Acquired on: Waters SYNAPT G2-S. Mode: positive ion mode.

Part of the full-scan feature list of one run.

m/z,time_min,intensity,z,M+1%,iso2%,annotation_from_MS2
519.337,13.18,5.5e2,-,-,-,
241.069,13.21,1.2e3,-,-,-,
815.571,13.21,7.6e2,-,-,-,
297.218,13.21,6.2e2,-,-,-,
771.612,13.21,5.5e2,-,-,-,
269.100,13.25,3.6e4,1,17,2,2;4-Diethyl-thioxanthen-9-one; C17H16OS [M+H]+
668.619,13.25,2.2e3,1,53,-,
638.609,13.25,1.9e3,-,-,-,
925.699,13.25,1.4e3,-,-,-,
720.540,13.25,9.5e2,-,-,-,
730.568,13.25,7.3e2,1,74,-,
755.578,13.25,6.3e2,-,-,-,
959.695,13.25,6.0e2,-,-,-,
743.519,13.25,5.9e2,-,-,-,
580.538,13.25,5.8e2,-,-,-,
90.508,13.25,5.6e2,-,-,-,
615.502,13.25,5.6e2,-,-,-,
589.484,13.25,5.5e2,-,-,-,
519.366,13.25,5.4e2,-,-,-,
927.692,13.25,5.3e2,-,-,-,
101.965,13.25,5.3e2,-,-,-,
413.268,13.28,1.3e3,-,-,-,
635.490,13.28,1.2e3,1,36,-,
921.677,13.28,9.4e2,-,-,-,
759.543,13.28,8.3e2,1,46,-,
684.576,13.28,5.8e2,-,-,-,
184.035,13.28,5.5e2,-,-,-,
140.083,13.28,5.3e2,-,-,-,
788.611,13.28,5.2e2,-,-,-,
256.265,13.31,8.0e2,-,-,-,
955.681,13.31,7.2e2,-,-,-,
966.705,13.31,6.1e2,-,-,-,
705.498,13.31,6.0e2,-,-,-,
891.674,13.31,6.0e2,-,-,-,
885.720,13.31,5.2e2,-,-,-,
551.504,13.35,4.8e3,-,-,-,
796.614,13.35,1.3e3,-,-,-,
896.464,13.35,8.4e2,-,-,-,
264.269,13.35,7.6e2,-,-,-,
963.672,13.35,7.4e2,-,-,-,
